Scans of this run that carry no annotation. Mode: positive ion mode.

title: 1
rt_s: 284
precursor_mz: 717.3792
m_z: [97.076,184.071,616.177,621.314,622.307,622.335,659.283,717.382]
rel: [348,146,66,48,35,20,13,999]

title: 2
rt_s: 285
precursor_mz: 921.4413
m_z: [301.141,643.294,921.449]
rel: [168,999,659]

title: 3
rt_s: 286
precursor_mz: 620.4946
m_z: [184.069,215.138,223.051,241.063,241.186,271.205,279.112,334.242,335.180,352.253,397.059,433.154,453.122,507.585,509.188,525.220,537.245,565.250,565.285,584.467,602.472,602.501,603.457]
rel: [82,99,168,50,33,120,124,224,206,351,72,110,310,31,999,115,52,594,54,111,283,132,55]

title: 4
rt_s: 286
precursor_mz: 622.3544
m_z: [215.143,216.147,223.052,224.055,271.206,272.209,279.115,280.119,335.178,336.181,397.060,398.065,433.154,434.158,453.124,454.127,509.186,510.190,565.249,566.252,620.331]
rel: [57,47,179,103,103,134,168,143,154,212,56,56,52,64,195,307,445,999,178,829,46]

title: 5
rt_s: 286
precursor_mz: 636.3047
m_z: [265.108,334.245,337.148,453.132,509.170,563.611,601.464,601.498,619.187,619.263,619.306,619.477,621.270,621.303,636.297]
rel: [79,89,267,34,36,115,258,119,80,181,538,638,181,999,122]

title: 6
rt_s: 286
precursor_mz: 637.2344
m_z: [334.242,335.183,352.247,352.266,453.132,509.188,565.248,581.240,584.478,602.485,620.286,620.493,621.310]
rel: [96,62,142,37,49,143,184,73,33,152,34,999,618]

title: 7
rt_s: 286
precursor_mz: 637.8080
m_z: [223.052,271.206,279.115,335.178,453.124,509.186,565.249,621.311]
rel: [53,68,74,115,111,288,336,999]

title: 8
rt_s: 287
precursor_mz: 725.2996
m_z: [624.309,643.293,684.239,725.298]
rel: [31,999,43,523]

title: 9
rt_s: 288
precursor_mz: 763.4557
m_z: [143.118,143.154,616.181,621.320,643.290,703.307,721.304,721.334]
rel: [180,999,41,58,135,493,73,30]

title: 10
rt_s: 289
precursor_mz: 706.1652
m_z: [86.072,86.096,184.072,343.014,356.076,357.066,358.070,359.062,371.105,372.102,373.099,374.102,375.102,430.093,431.091,432.083,433.087,445.125,446.122,447.122,448.116,449.106,449.127,496.342,621.315,646.169,646.299,671.173]
rel: [365,224,999,478,232,730,338,380,307,210,732,444,411,210,561,301,537,285,250,567,276,200,287,758,373,239,245,588]

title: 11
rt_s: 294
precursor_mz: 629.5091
m_z: [239.152,243.133,253.193,254.204,271.204,293.222,301.127,307.237,335.229,350.339,351.334,351.354,353.247,371.260,389.271,413.271,611.526,612.462]
rel: [49,38,94,47,89,42,30,57,87,116,72,68,690,638,999,76,35,152]

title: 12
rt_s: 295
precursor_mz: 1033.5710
m_z: [413.267,643.293,1033.576]
rel: [484,565,999]

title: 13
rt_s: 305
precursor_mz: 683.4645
m_z: [59.063,293.212,301.138,413.273,493.399,494.392,510.190,623.293,623.329,642.241,642.262,642.287,648.172,666.351,683.469]
rel: [56,7,45,40,19,19,20,11,151,6,17,17,11,23,999]

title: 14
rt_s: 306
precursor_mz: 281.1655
m_z: [121.028,123.033,149.023,150.025,151.028,205.085,206.089,207.091,281.163]
rel: [33,30,544,765,999,49,81,184,259]

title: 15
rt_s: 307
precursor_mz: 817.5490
m_z: [163.111,219.174,364.189,470.227,526.286,576.267,632.329,688.395,744.461,800.521,817.556]
rel: [43,103,20,45,44,100,204,541,158,88,999]

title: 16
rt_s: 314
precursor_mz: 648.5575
m_z: [337.253,355.263,373.274,391.284,613.519,631.528,648.556]
rel: [127,751,877,999,32,140,492]

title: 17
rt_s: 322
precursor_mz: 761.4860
m_z: [184.074,219.172,311.255,312.263,313.271,314.270,314.288,392.303,549.482,550.492,568.506,576.261,632.302,632.337,688.354,688.390,703.553,703.588,723.556,731.536,744.455,761.484]
rel: [120,890,86,32,187,34,27,30,176,724,40,73,60,333,44,385,91,118,49,33,222,999]

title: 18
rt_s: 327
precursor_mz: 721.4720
m_z: [69.047,101.106,119.083,184.071,519.355,549.474,616.169,617.168,617.178,617.200,619.180,621.346,622.351,653.436,721.474]
rel: [22,31,28,102,13,9,38,30,7,17,25,7,24,166,999]

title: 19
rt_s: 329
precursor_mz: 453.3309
m_z: [59.060,88.113,102.130,182.120,183.116,187.036,352.362,391.397,435.372,435.395,453.335]
rel: [6,17,16,8,12,205,7,7,51,20,999]

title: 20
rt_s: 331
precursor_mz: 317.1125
m_z: [59.062,88.110,132.071,151.039,173.091,177.101,256.966,257.252,282.255,300.202,317.113]
rel: [18,9,23,24,26,17,275,21,33,23,999]

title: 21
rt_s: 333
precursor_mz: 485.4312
m_z: [59.062,123.118,265.265,301.151,467.338,467.369,485.436]
rel: [298,10,19,25,52,25,999]

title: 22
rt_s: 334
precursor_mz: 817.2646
m_z: [59.062,179.105,184.072,219.173,220.177,470.219,491.290,526.287,564.330,564.357,582.355,632.311,643.447,688.389,730.535,744.460,759.577,770.469,782.528,800.517,800.570,804.535,805.555,806.554,806.580,807.550,817.260]
rel: [50,54,136,184,27,18,21,23,20,20,15,25,15,43,490,25,18,20,19,125,26,37,95,67,27,43,999]

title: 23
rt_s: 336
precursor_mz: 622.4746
m_z: [184.072,224.054,327.082,434.149,509.162,509.179,510.191,527.195,527.215,527.233,539.251,540.300,566.222,566.267,604.326,604.458,604.485,605.494,622.479]
rel: [89,7,93,5,8,8,48,21,17,6,17,61,23,29,12,12,44,80,999]

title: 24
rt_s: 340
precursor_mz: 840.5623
m_z: [184.073,781.560,782.562,802.546,803.544,804.551]
rel: [81,128,999,39,42,40]

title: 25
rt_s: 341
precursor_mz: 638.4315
m_z: [88.112,279.110,335.177,453.126,509.185,565.249,621.308,638.433]
rel: [98,51,46,70,191,164,999,561]

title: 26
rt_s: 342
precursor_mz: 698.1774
m_z: [262.256,518.505,521.130,594.170,638.162,656.176,680.544,698.173]
rel: [65,58,81,218,999,100,215,666]

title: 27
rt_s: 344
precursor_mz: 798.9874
m_z: [149.030,184.072,185.077,391.283,408.311,496.316,496.342,497.338,542.338,623.505,735.448,778.535,781.577,795.538]
rel: [157,999,88,986,87,96,263,96,200,161,58,300,450,666]

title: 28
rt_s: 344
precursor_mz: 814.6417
m_z: [184.073,756.554]
rel: [109,999]

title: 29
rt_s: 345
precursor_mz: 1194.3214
m_z: [184.072,719.471,720.444,756.552,757.560,778.538,779.534,780.547,780.575,793.478,801.554,802.536,803.533,804.547,806.555,826.515,826.547,827.543,830.569,831.569,832.583,852.555,853.549,854.574,876.543,876.566,1194.315]
rel: [39,24,17,552,195,407,207,122,30,31,26,143,31,26,18,45,63,19,500,220,20,183,157,66,23,26,999]

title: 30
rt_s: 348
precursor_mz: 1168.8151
m_z: [595.473,719.458,725.551,726.556,743.462,756.553,757.556,778.535,779.538,780.552,802.536,803.542,852.550,1168.810]
rel: [20,49,30,24,23,163,26,629,269,155,282,150,24,999]

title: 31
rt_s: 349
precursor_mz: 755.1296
m_z: [86.096,184.071,185.077,543.505,544.479,668.491,703.561,704.576,705.581,705.626,706.572,725.557,726.549,726.574,726.600,727.538,727.571,728.580,755.128]
rel: [34,999,136,51,38,70,106,140,72,43,87,195,103,225,44,142,103,78,60]

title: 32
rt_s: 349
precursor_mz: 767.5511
m_z: [184.072,573.495,595.470,598.490,626.525,644.438,704.577,705.581,708.499,719.472,725.563,726.558,727.563,756.557,757.562,767.546]
rel: [80,12,36,18,216,12,17,16,20,58,24,32,18,393,19,999]

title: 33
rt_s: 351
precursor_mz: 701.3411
m_z: [184.076,415.331,549.416]
rel: [999,108,186]

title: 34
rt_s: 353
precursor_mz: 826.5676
m_z: [184.073,643.468,767.477,768.550,806.566,808.586]
rel: [336,63,39,999,32,649]

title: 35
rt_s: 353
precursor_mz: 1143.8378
m_z: [184.075,666.472,703.577,704.573,725.560,726.558,727.575,756.554,778.524,778.573,779.538,779.568,780.552,782.552,782.587,802.540,804.555,805.548,806.553,806.578,807.559,828.548,1143.835]
rel: [104,60,809,86,965,196,53,64,163,61,56,36,112,32,37,133,193,67,54,168,49,160,999]

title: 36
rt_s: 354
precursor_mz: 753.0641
m_z: [146.980,184.073,542.499,596.467,597.486,619.471,666.469,666.492,701.337,703.579,704.566,704.592,705.588,706.541,725.555,726.558,726.580,727.564,743.436,743.478,744.574,753.060]
rel: [36,371,76,105,38,171,86,230,37,911,82,55,55,315,999,150,47,102,108,71,146,208]

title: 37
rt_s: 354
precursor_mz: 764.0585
m_z: [184.072,185.073,542.495,552.508,579.512,617.182,619.479,622.494,623.491,666.472,666.490,667.480,703.571,704.586,705.550,705.589,706.493,706.526,706.563,706.618,725.525,725.559,725.595,726.567,734.049,743.466,743.491,745.577]
rel: [778,74,110,37,57,39,132,69,235,81,51,51,999,842,62,329,94,129,120,47,89,288,51,100,53,64,32,43]

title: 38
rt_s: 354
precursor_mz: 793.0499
m_z: [184.074,185.073,454.286,595.471,620.484,621.488,645.484,646.488,719.467,720.454,743.439,744.464,745.480,756.552,756.592,757.555,769.479,778.536,779.541,780.557,781.561,782.570,783.565,783.595,784.564,784.582,785.592,793.049]
rel: [678,45,42,61,59,82,89,54,83,51,88,58,88,417,51,388,94,542,487,419,365,999,277,211,134,123,116,359]

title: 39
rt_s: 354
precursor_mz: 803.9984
m_z: [184.073,185.075,599.501,620.471,621.484,703.566,745.476,745.546,778.528,779.537,782.565,783.573,784.570]
rel: [533,40,56,48,349,34,546,261,32,59,758,999,410]

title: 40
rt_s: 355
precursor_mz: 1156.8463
m_z: [184.070,621.482,666.477,703.573,704.568,725.556,726.558,727.558,728.533,745.473,778.538,779.547,782.559,782.585,783.584,804.552,805.556,806.523,806.563,828.546,1156.837]
rel: [25,25,54,289,30,692,285,73,34,25,22,31,46,34,28,385,225,21,115,150,999]

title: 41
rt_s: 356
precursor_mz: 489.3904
m_z: [131.084,137.096,149.095,163.072,163.108,165.089,177.090,191.140,205.124,219.142,221.158,233.145,233.156,275.196,331.256,345.281,373.315,383.365,401.378,411.375,429.373,489.396]
rel: [45,21,46,18,18,25,154,43,21,19,18,21,44,21,19,40,21,36,49,27,587,999]

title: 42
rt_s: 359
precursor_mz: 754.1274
m_z: [146.980,184.073,185.079,542.480,545.450,546.467,571.480,616.159,666.500,694.231,695.441,695.467,703.572,706.544,707.536,708.544,725.552,725.582,728.518,729.520,729.536,729.573,729.614,733.546,745.489,750.554,751.560,751.583]
rel: [72,999,96,99,119,79,427,84,110,90,261,314,594,264,256,90,877,179,337,99,184,272,138,92,93,93,85,132]

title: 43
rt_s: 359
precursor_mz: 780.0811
m_z: [146.981,184.072,574.493,596.476,597.458,597.482,720.469,721.469,756.559,778.548]
rel: [44,999,68,510,46,48,463,137,139,109]

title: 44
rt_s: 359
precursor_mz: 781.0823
m_z: [184.072,185.075,597.479,622.483,721.465,745.490,756.554,757.559,778.538,779.543]
rel: [999,59,33,30,62,40,240,210,269,250]

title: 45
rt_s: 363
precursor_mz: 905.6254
m_z: [341.305,342.309,627.536,628.538,888.570]
rel: [42,34,245,999,220]

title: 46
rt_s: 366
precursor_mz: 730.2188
m_z: [184.072,185.076]
rel: [999,118]

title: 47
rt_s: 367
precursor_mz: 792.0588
m_z: [184.072,185.078,369.353,370.357,387.383,404.385,405.390,603.526,623.524,645.477,646.483,695.456,695.474,696.480,732.517,733.562,733.613,734.531,734.565,734.592,754.483,754.540,755.530,758.570,759.568,760.565,769.459,769.495]
rel: [321,47,680,668,63,285,373,103,41,102,80,89,99,72,40,999,40,46,163,48,40,582,537,48,83,54,111,100]

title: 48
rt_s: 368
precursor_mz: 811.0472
m_z: [124.999,184.072,185.075,186.077,187.080,806.570]
rel: [38,999,388,334,75,57]

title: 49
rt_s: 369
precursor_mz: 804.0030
m_z: [184.072,185.077,219.173,621.461,621.500,745.469,758.553,782.572,783.575,784.578,786.566]
rel: [746,102,33,44,62,111,47,614,999,287,37]

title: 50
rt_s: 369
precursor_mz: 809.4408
m_z: [125.000,184.073,185.076,186.078,187.081,807.001]
rel: [41,999,472,299,40,101]

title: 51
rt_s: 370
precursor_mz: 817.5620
m_z: [184.073,645.485,759.575,769.479,806.571,807.578,808.580,809.589]
rel: [187,139,185,197,999,110,48,45]

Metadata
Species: Mus musculus
Study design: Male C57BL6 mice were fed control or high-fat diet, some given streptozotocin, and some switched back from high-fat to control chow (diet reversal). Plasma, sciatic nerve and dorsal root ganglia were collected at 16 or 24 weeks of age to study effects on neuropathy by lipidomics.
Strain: C57BL/6
Material: plasma
Treatment: control diet
Time: 24 weeks of age
Data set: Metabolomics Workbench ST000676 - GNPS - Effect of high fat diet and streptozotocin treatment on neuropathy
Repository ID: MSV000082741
